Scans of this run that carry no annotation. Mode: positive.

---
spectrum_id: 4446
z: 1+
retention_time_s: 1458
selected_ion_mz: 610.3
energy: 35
mz: [195.1, 236.2, 365.3, 366.3, 368.2, 397.3, 398.3, 436.1, 437.2, 448.2, 449.2, 577.3, 578.3, 592.2]
rel_int: [137, 69, 121, 39, 109, 999, 210, 150, 37, 955, 241, 227, 94, 34]

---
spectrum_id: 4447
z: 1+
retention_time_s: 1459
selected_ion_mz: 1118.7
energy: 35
mz: [486.5, 668.5, 937.8, 956.2, 985.8, 1005.5, 1006.5, 1042.0, 1083.5, 1101.0]
rel_int: [761, 541, 587, 731, 640, 999, 269, 132, 471, 504]

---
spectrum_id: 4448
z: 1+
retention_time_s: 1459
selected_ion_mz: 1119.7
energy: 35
mz: [343.2, 390.2, 593.3, 888.2, 972.4, 1049.8, 1050.5, 1079.0, 1101.6]
rel_int: [362, 93, 323, 255, 280, 999, 275, 75, 622]

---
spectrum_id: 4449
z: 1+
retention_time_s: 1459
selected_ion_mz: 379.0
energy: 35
mz: [310.0, 311.0]
rel_int: [314, 999]

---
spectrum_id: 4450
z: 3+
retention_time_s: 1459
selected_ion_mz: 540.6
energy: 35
mz: [180.3, 210.3, 327.2, 362.9, 449.3, 456.4, 466.3, 482.9, 505.3, 511.0, 522.9, 525.7, 680.0, 736.5]
rel_int: [120, 217, 229, 128, 274, 124, 282, 343, 252, 246, 586, 129, 233, 999]

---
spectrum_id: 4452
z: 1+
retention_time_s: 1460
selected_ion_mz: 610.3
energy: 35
mz: [195.1, 236.1, 365.2, 366.3, 368.2, 397.2, 398.2, 436.2, 437.2, 448.2, 449.2, 577.3, 578.4, 592.2]
rel_int: [145, 74, 110, 47, 125, 999, 265, 130, 28, 914, 279, 207, 78, 39]

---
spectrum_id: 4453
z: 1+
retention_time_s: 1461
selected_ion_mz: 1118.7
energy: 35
mz: [492.1, 638.1, 762.3, 1059.9, 1100.1, 1100.7]
rel_int: [495, 576, 917, 479, 288, 999]

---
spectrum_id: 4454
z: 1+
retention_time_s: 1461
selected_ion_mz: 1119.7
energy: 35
mz: [738.3, 796.4, 847.0, 863.8, 877.6, 892.7, 928.4, 986.1, 989.4, 1008.6, 1076.1]
rel_int: [739, 258, 243, 590, 672, 519, 200, 194, 999, 653, 286]

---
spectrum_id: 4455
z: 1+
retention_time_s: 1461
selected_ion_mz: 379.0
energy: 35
mz: [310.1, 311.0]
rel_int: [458, 999]

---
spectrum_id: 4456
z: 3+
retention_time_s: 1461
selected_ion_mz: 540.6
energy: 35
mz: [211.2, 212.1, 378.2, 379.2, 399.5, 416.5, 457.3, 460.0, 463.2, 493.9, 499.9, 522.2, 523.2, 775.5]
rel_int: [194, 147, 249, 164, 206, 326, 220, 585, 225, 356, 397, 999, 279, 258]

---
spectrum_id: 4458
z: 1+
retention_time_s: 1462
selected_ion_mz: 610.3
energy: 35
mz: [195.2, 236.2, 365.2, 366.3, 368.2, 397.3, 398.2, 434.2, 436.2, 448.2, 449.2, 577.2, 578.3, 592.2]
rel_int: [139, 65, 124, 47, 123, 962, 230, 35, 128, 999, 239, 225, 97, 42]

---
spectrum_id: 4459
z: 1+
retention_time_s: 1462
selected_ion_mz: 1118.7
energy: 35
mz: [717.2, 822.1, 830.1, 956.4]
rel_int: [186, 999, 439, 271]

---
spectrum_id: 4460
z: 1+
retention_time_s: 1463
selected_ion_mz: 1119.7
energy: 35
mz: [630.3, 646.3, 778.4, 810.6, 1068.8, 1069.9, 1087.0]
rel_int: [225, 269, 242, 194, 989, 151, 999]

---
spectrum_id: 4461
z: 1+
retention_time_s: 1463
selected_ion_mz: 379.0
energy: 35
mz: [310.0, 311.0]
rel_int: [384, 999]

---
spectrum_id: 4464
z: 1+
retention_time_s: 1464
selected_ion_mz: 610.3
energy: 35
mz: [195.1, 236.1, 365.3, 366.2, 368.2, 369.2, 397.2, 398.2, 436.1, 437.2, 448.2, 449.3, 577.3, 578.3]
rel_int: [127, 73, 103, 52, 77, 33, 911, 336, 127, 37, 999, 313, 222, 98]

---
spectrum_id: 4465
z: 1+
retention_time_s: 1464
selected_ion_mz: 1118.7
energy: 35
mz: [624.1, 770.2, 771.7, 790.5, 842.6, 938.3, 956.1, 964.8, 1061.7]
rel_int: [342, 353, 871, 127, 306, 218, 443, 999, 127]

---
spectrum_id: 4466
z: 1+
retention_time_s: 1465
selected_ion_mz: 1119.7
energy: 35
mz: [763.4, 834.3, 875.3, 894.5, 1007.4, 1017.3, 1060.0]
rel_int: [307, 999, 280, 543, 424, 475, 306]

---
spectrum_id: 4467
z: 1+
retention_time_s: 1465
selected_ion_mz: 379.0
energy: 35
mz: [310.0, 311.0]
rel_int: [282, 999]

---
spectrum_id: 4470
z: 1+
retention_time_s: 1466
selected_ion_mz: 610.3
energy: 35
mz: [195.1, 236.2, 365.2, 366.3, 368.2, 369.3, 397.3, 398.2, 436.2, 448.2, 449.2, 577.3, 578.3, 592.2]
rel_int: [155, 65, 115, 39, 95, 35, 999, 236, 131, 947, 209, 231, 92, 42]

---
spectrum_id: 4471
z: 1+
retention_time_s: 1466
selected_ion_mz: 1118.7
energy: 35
mz: [619.0, 649.2, 789.6, 793.1, 821.5, 935.3, 936.3, 955.8, 986.2, 1002.8]
rel_int: [512, 537, 561, 195, 482, 247, 999, 301, 394, 548]

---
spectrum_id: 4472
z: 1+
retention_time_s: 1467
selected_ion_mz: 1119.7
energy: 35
mz: [542.2, 618.1, 687.5, 821.4, 832.9, 877.6, 910.6, 957.3, 1064.8, 1091.9]
rel_int: [467, 875, 166, 649, 528, 763, 500, 155, 999, 297]

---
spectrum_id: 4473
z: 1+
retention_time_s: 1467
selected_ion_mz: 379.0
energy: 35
mz: [310.1, 311.0]
rel_int: [394, 999]

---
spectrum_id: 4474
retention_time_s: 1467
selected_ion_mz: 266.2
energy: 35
mz: [138.1, 166.1, 167.0, 174.2, 175.0, 201.9, 222.1, 222.8, 238.0, 239.2, 247.8, 249.1, 250.2, 251.1]
rel_int: [34, 74, 56, 99, 20, 573, 23, 27, 999, 38, 32, 124, 58, 247]

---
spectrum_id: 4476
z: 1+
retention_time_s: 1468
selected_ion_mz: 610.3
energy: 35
mz: [195.1, 236.3, 365.2, 366.2, 368.2, 397.2, 398.2, 436.2, 437.2, 448.2, 449.2, 577.3, 578.3, 592.2]
rel_int: [143, 69, 124, 54, 120, 954, 306, 144, 34, 999, 282, 212, 109, 38]

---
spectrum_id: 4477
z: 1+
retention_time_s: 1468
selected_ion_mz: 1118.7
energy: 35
mz: [504.1, 744.4, 812.3, 847.2, 916.6, 950.9, 974.1, 1037.0, 1069.3, 1071.7, 1075.9, 1099.4, 1100.2]
rel_int: [155, 43, 52, 656, 156, 132, 104, 55, 45, 168, 34, 999, 40]

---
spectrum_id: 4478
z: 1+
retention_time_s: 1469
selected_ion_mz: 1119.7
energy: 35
mz: [541.4, 610.5, 810.3, 822.5, 828.5, 863.5, 988.6, 996.9, 1033.7, 1039.1, 1045.4, 1091.2, 1102.6]
rel_int: [281, 138, 176, 936, 485, 516, 395, 508, 110, 689, 999, 251, 469]

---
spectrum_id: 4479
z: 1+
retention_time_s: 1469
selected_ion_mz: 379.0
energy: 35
mz: [310.0, 311.1]
rel_int: [330, 999]

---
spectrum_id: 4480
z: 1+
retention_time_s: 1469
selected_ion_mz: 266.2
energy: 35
mz: [138.1, 165.9, 167.1, 174.0, 175.1, 202.1, 220.1, 223.0, 224.3, 238.0, 248.1, 249.0, 250.1, 251.1]
rel_int: [47, 143, 36, 107, 29, 644, 22, 37, 26, 999, 55, 29, 25, 226]

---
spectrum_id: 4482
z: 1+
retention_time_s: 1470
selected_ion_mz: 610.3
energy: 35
mz: [195.1, 236.2, 365.2, 366.2, 368.1, 397.3, 398.3, 434.2, 436.1, 448.2, 449.2, 577.3, 578.4, 592.2]
rel_int: [140, 61, 119, 44, 103, 999, 266, 37, 126, 953, 270, 220, 111, 38]

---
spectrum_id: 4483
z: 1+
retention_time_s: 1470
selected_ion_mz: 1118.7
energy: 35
mz: [600.3, 631.5, 650.0, 694.9, 956.6, 959.5, 1054.7, 1060.3, 1100.0]
rel_int: [785, 875, 237, 999, 793, 439, 743, 406, 487]

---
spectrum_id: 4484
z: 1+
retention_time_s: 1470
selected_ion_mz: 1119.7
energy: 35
mz: [617.7, 690.4, 702.1, 762.2, 890.5, 957.4, 962.3, 963.5, 990.7, 1001.0, 1087.4, 1091.5, 1102.2]
rel_int: [204, 209, 71, 160, 309, 426, 559, 65, 115, 82, 999, 48, 82]

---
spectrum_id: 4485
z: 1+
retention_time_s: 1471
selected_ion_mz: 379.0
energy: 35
mz: [310.0, 311.0]
rel_int: [305, 999]

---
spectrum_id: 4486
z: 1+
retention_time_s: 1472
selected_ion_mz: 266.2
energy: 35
mz: [138.2, 166.1, 167.2, 174.2, 202.0, 203.2, 220.8, 222.9, 238.1, 239.1, 248.1, 249.2, 250.1, 251.1]
rel_int: [27, 86, 47, 55, 513, 22, 41, 29, 999, 21, 57, 178, 92, 170]

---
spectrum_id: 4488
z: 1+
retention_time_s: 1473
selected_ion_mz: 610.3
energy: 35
mz: [174.2, 195.1, 236.2, 365.2, 366.3, 368.2, 397.3, 398.3, 436.1, 448.2, 449.2, 577.3, 578.3, 592.2]
rel_int: [27, 154, 87, 123, 41, 121, 983, 230, 145, 999, 213, 244, 84, 31]

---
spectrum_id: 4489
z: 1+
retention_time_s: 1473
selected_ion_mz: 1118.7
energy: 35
mz: [383.3, 744.2, 821.4, 938.6, 989.3, 1037.6, 1068.7, 1100.4]
rel_int: [999, 453, 880, 173, 162, 417, 538, 626]

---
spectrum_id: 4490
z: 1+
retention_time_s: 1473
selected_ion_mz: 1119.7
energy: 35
mz: [398.2, 585.5, 754.3, 863.7, 894.9, 925.0, 944.2, 962.7, 1041.1]
rel_int: [450, 129, 447, 106, 390, 984, 999, 456, 822]

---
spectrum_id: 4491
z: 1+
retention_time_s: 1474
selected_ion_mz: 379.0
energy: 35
mz: [310.1, 311.0]
rel_int: [403, 999]

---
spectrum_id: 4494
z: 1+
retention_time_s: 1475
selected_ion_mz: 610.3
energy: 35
mz: [195.1, 236.2, 365.2, 366.2, 368.2, 369.3, 397.2, 398.2, 436.2, 448.2, 449.3, 577.3, 578.3, 592.2]
rel_int: [172, 70, 99, 50, 90, 34, 999, 310, 128, 997, 266, 225, 92, 32]

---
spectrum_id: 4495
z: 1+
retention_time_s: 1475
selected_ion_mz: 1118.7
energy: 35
mz: [665.5, 746.3, 821.6, 892.5, 926.8, 946.3, 1100.1]
rel_int: [384, 186, 925, 147, 999, 406, 642]

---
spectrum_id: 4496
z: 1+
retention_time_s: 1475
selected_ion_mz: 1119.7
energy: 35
mz: [584.7, 596.5, 652.6, 667.4, 792.5, 811.0, 925.2, 992.4, 1005.8, 1037.8, 1075.1, 1083.0, 1091.9, 1101.2]
rel_int: [472, 849, 423, 251, 510, 530, 999, 500, 231, 803, 290, 240, 618, 241]

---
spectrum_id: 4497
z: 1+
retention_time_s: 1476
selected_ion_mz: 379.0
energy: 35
mz: [310.0, 311.0]
rel_int: [292, 999]

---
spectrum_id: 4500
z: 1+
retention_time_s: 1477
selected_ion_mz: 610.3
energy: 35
mz: [195.1, 236.2, 365.2, 366.3, 368.2, 369.3, 397.3, 398.3, 434.2, 436.2, 448.2, 449.2, 577.3, 578.4]
rel_int: [133, 67, 98, 34, 98, 28, 999, 269, 31, 122, 931, 261, 200, 74]

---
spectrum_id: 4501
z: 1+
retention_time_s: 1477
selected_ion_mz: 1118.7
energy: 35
mz: [616.2, 788.4, 906.7, 914.6, 1076.5, 1100.3]
rel_int: [513, 599, 109, 225, 999, 215]

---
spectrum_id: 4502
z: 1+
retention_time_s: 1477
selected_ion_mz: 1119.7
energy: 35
mz: [921.5, 925.5, 940.2, 1091.7, 1101.4, 1102.5]
rel_int: [569, 591, 143, 238, 999, 266]

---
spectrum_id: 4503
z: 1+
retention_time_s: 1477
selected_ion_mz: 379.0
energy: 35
mz: [310.0, 311.0]
rel_int: [361, 999]

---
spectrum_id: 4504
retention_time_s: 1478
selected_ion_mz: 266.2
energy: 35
mz: [114.1, 138.1, 166.1, 167.1, 174.0, 202.1, 203.1, 220.0, 225.1, 238.0, 248.2, 249.1, 250.2, 251.1]
rel_int: [31, 59, 137, 112, 47, 523, 43, 50, 30, 999, 47, 358, 97, 276]

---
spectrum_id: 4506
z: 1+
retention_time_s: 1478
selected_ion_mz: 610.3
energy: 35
mz: [195.0, 236.3, 365.2, 366.2, 368.2, 397.2, 398.2, 436.1, 437.3, 448.2, 449.2, 577.3, 578.4, 592.3]
rel_int: [133, 55, 108, 53, 91, 927, 280, 128, 34, 999, 239, 218, 82, 35]

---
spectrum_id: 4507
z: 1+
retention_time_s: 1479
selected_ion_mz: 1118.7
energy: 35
mz: [679.4, 920.8, 926.8, 956.4, 972.1, 989.0, 1049.5, 1082.2, 1090.7, 1098.0]
rel_int: [119, 741, 270, 369, 612, 240, 453, 310, 999, 445]

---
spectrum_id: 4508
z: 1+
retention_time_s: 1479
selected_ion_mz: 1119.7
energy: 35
mz: [627.4, 811.8, 838.6, 877.6, 947.5, 1043.6, 1066.2, 1083.3, 1091.5, 1101.5]
rel_int: [140, 285, 368, 218, 160, 223, 999, 127, 85, 192]

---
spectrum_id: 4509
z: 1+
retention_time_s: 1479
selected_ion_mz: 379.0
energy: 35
mz: [310.0, 311.0]
rel_int: [311, 999]

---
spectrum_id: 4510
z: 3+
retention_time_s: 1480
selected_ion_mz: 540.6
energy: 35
mz: [341.6, 357.4, 372.9, 412.3, 431.7, 452.3, 482.5, 491.7, 496.0, 512.3, 522.4, 539.1, 736.4, 887.1]
rel_int: [661, 367, 164, 217, 344, 271, 429, 738, 173, 357, 999, 712, 882, 296]

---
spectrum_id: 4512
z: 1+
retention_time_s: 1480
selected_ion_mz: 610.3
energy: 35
mz: [195.1, 236.2, 365.2, 366.2, 368.2, 397.2, 398.2, 436.1, 437.2, 448.2, 449.2, 577.3, 578.3, 592.4]
rel_int: [150, 75, 107, 53, 100, 999, 275, 146, 35, 942, 212, 223, 82, 36]

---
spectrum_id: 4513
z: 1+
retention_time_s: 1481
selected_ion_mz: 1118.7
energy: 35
mz: [646.1, 667.6, 960.4, 1084.5, 1086.3, 1101.9]
rel_int: [443, 406, 640, 290, 999, 143]

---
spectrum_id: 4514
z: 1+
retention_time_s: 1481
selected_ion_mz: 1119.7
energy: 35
mz: [487.5, 759.6, 811.0, 907.7, 945.3, 1007.2, 1083.4, 1087.0]
rel_int: [290, 823, 895, 456, 138, 428, 362, 999]

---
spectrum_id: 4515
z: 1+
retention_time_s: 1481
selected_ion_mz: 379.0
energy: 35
mz: [310.1, 311.0]
rel_int: [370, 999]

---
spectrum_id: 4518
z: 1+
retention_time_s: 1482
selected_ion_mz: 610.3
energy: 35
mz: [195.1, 236.2, 365.3, 366.3, 368.2, 397.3, 398.3, 436.1, 437.2, 448.2, 449.2, 577.2, 578.4, 592.2]
rel_int: [156, 72, 109, 40, 123, 991, 234, 150, 34, 999, 223, 236, 85, 42]

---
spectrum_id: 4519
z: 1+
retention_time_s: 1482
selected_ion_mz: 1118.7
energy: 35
mz: [751.1, 879.7, 956.4, 989.5, 1086.9]
rel_int: [219, 367, 259, 999, 249]

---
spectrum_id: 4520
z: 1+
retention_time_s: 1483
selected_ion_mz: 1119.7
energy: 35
mz: [648.0, 731.6, 757.4, 867.9, 893.2, 960.7, 1055.3, 1088.3, 1101.4, 1102.1]
rel_int: [807, 163, 290, 531, 428, 999, 775, 666, 654, 249]

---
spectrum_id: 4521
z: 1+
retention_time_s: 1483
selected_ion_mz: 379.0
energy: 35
mz: [310.0, 311.0]
rel_int: [303, 999]

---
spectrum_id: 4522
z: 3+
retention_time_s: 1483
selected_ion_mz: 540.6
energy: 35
mz: [378.0, 401.0, 404.6, 419.3, 437.2, 441.8, 460.9, 467.4, 485.4, 497.0, 504.3, 517.0, 667.9, 735.9]
rel_int: [253, 282, 640, 357, 207, 355, 648, 245, 300, 999, 313, 783, 395, 647]

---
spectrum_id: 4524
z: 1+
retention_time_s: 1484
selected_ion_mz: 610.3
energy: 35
mz: [195.1, 236.1, 365.2, 366.3, 368.2, 397.2, 398.3, 436.2, 437.2, 448.2, 449.3, 577.3, 578.3, 592.3]
rel_int: [177, 88, 124, 49, 116, 969, 318, 148, 53, 999, 336, 215, 121, 51]

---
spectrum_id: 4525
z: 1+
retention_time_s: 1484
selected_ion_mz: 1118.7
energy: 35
mz: [763.3, 824.0, 861.8, 1054.3, 1087.0, 1088.4, 1100.1]
rel_int: [350, 458, 177, 784, 999, 105, 268]

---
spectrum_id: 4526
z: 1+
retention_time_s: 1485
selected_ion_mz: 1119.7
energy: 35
mz: [570.4, 572.9, 613.9, 836.5, 987.8, 1083.3, 1091.6, 1101.3]
rel_int: [831, 696, 254, 999, 123, 443, 325, 488]

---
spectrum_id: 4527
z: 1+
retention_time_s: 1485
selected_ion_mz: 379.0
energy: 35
mz: [310.0, 311.0]
rel_int: [391, 999]

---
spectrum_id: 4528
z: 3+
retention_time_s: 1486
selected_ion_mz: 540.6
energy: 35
mz: [157.4, 327.5, 334.2, 360.5, 379.2, 391.1, 423.3, 428.4, 430.0, 455.9, 484.9, 523.0, 523.6, 801.5]
rel_int: [259, 433, 171, 999, 398, 244, 266, 429, 171, 380, 634, 320, 373, 687]

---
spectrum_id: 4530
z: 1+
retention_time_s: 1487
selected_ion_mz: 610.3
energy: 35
mz: [195.1, 236.2, 365.2, 366.3, 368.1, 397.2, 398.3, 434.2, 436.1, 437.2, 448.2, 449.2, 577.3, 578.3]
rel_int: [152, 69, 111, 51, 127, 999, 259, 27, 129, 29, 974, 247, 220, 81]

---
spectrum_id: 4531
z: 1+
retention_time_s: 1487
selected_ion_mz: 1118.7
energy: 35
mz: [520.3, 584.3, 665.3, 858.1, 956.7, 973.6, 1056.7, 1074.5]
rel_int: [337, 340, 199, 347, 999, 249, 484, 314]

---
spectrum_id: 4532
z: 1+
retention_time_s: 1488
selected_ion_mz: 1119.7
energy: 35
mz: [395.1, 558.1, 649.6, 777.1, 827.6, 948.4, 957.2, 980.7, 990.8, 1036.3, 1059.8, 1078.9, 1083.0, 1092.9]
rel_int: [286, 158, 314, 182, 680, 286, 263, 476, 323, 474, 460, 314, 999, 661]

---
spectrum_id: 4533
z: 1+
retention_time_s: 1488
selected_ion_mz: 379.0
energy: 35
mz: [310.1, 311.0]
rel_int: [325, 999]

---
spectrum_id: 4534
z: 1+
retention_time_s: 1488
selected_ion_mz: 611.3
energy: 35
mz: [195.1, 196.2, 366.2, 369.2, 397.2, 398.2, 399.3, 436.1, 437.2, 448.3, 449.3, 450.2, 578.2, 579.3]
rel_int: [144, 93, 129, 120, 450, 988, 310, 80, 124, 457, 999, 356, 311, 163]

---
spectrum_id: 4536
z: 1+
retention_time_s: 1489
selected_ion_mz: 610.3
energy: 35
mz: [195.1, 236.2, 365.2, 366.2, 368.3, 369.3, 397.2, 398.4, 436.2, 437.2, 448.2, 449.3, 577.3, 578.4]
rel_int: [148, 77, 115, 59, 92, 27, 994, 275, 133, 31, 999, 247, 240, 85]

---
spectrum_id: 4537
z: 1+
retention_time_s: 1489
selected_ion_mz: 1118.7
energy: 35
mz: [470.9, 608.3, 956.4, 1043.1, 1090.0, 1100.4]
rel_int: [962, 247, 92, 999, 523, 173]

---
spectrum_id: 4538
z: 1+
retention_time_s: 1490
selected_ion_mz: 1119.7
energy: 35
mz: [609.4, 740.5, 773.4, 839.3, 1008.6, 1015.4, 1074.8, 1091.5, 1101.6]
rel_int: [99, 650, 365, 251, 341, 999, 484, 385, 464]

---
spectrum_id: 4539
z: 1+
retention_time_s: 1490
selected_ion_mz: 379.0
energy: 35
mz: [310.0, 311.0]
rel_int: [311, 999]

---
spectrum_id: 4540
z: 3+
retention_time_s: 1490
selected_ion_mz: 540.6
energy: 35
mz: [197.3, 257.3, 377.1, 389.6, 408.6, 410.2, 450.7, 475.1, 513.2, 521.8, 522.7, 524.6, 532.2, 736.4]
rel_int: [216, 650, 206, 391, 440, 318, 624, 735, 840, 999, 348, 459, 472, 272]

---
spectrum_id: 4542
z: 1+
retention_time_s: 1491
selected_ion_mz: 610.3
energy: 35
mz: [195.1, 236.2, 365.3, 366.3, 368.1, 397.2, 398.2, 434.1, 436.2, 437.3, 448.2, 449.2, 577.2, 578.3]
rel_int: [147, 89, 125, 63, 121, 999, 325, 41, 132, 39, 980, 310, 231, 112]

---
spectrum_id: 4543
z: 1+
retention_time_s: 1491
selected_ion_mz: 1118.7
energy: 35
mz: [806.4, 938.5, 1007.8, 1092.8, 1100.3]
rel_int: [143, 622, 309, 592, 999]

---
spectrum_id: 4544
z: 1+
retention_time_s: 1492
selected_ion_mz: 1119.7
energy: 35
mz: [500.2, 584.6, 765.7, 807.5, 932.4, 957.7, 964.5, 1065.4, 1087.2, 1093.1]
rel_int: [63, 67, 108, 134, 407, 33, 334, 157, 999, 270]

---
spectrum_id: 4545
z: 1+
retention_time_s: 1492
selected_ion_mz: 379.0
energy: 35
mz: [310.0, 311.0]
rel_int: [306, 999]

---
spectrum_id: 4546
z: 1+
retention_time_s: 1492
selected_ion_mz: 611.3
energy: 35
mz: [195.2, 236.1, 366.2, 368.2, 369.2, 397.2, 398.2, 399.2, 437.2, 448.2, 449.2, 450.2, 578.3, 579.4]
rel_int: [123, 73, 106, 63, 97, 410, 937, 273, 131, 407, 999, 342, 243, 114]

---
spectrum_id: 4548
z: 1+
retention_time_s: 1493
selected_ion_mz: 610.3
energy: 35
mz: [195.1, 236.1, 365.2, 366.2, 368.1, 397.2, 398.2, 434.2, 436.1, 448.2, 449.3, 577.3, 578.3, 592.3]
rel_int: [150, 57, 109, 47, 107, 999, 271, 36, 153, 924, 242, 214, 85, 36]

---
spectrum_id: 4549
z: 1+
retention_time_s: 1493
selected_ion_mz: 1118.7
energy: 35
mz: [608.2, 628.1, 680.1, 688.7, 956.5, 1044.5, 1100.2]
rel_int: [300, 487, 696, 177, 999, 374, 193]

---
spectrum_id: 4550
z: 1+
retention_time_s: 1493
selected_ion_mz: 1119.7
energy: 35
mz: [385.2, 475.2, 521.9, 552.8, 566.5, 639.0, 901.0, 1027.6]
rel_int: [687, 524, 470, 338, 500, 347, 999, 391]

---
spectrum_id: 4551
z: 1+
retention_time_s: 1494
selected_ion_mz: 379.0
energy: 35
mz: [310.1, 311.0]
rel_int: [398, 999]

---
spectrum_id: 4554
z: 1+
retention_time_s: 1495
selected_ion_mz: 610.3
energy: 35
mz: [195.2, 236.2, 365.3, 366.3, 368.2, 397.3, 398.3, 436.2, 437.2, 448.2, 449.3, 577.3, 578.3, 592.2]
rel_int: [143, 72, 119, 45, 121, 999, 239, 119, 31, 928, 206, 236, 80, 29]

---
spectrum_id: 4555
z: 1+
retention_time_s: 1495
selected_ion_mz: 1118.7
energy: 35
mz: [749.6, 897.9, 1017.7, 1091.7, 1100.4, 1101.8]
rel_int: [999, 655, 148, 170, 949, 204]

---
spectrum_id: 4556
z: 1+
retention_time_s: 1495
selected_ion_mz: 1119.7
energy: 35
mz: [361.1, 567.4, 759.4, 762.6, 777.1, 815.7, 821.1, 862.5, 1101.1]
rel_int: [341, 173, 144, 529, 130, 999, 173, 752, 159]

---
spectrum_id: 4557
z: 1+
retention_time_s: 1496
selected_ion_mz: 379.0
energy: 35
mz: [310.1, 311.0]
rel_int: [429, 999]

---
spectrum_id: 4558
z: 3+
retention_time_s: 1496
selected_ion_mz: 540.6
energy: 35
mz: [177.2, 289.6, 372.2, 396.3, 412.0, 415.0, 495.5, 512.1, 522.7, 532.0, 667.5, 682.0, 863.8, 1221.8]
rel_int: [231, 337, 542, 334, 249, 272, 793, 360, 609, 999, 440, 293, 343, 322]

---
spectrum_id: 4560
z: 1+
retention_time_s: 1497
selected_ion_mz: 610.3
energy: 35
mz: [195.1, 236.2, 365.3, 366.4, 368.2, 397.3, 398.4, 436.2, 437.3, 448.3, 449.3, 577.3, 578.4, 591.2]
rel_int: [156, 58, 118, 40, 106, 999, 265, 130, 34, 990, 254, 221, 91, 30]

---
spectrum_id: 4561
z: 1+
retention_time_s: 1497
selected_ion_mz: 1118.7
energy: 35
mz: [420.3, 667.7, 672.5, 813.3, 894.0, 974.3, 1046.5, 1053.3, 1059.4, 1084.0]
rel_int: [92, 46, 99, 73, 74, 174, 83, 256, 227, 999]
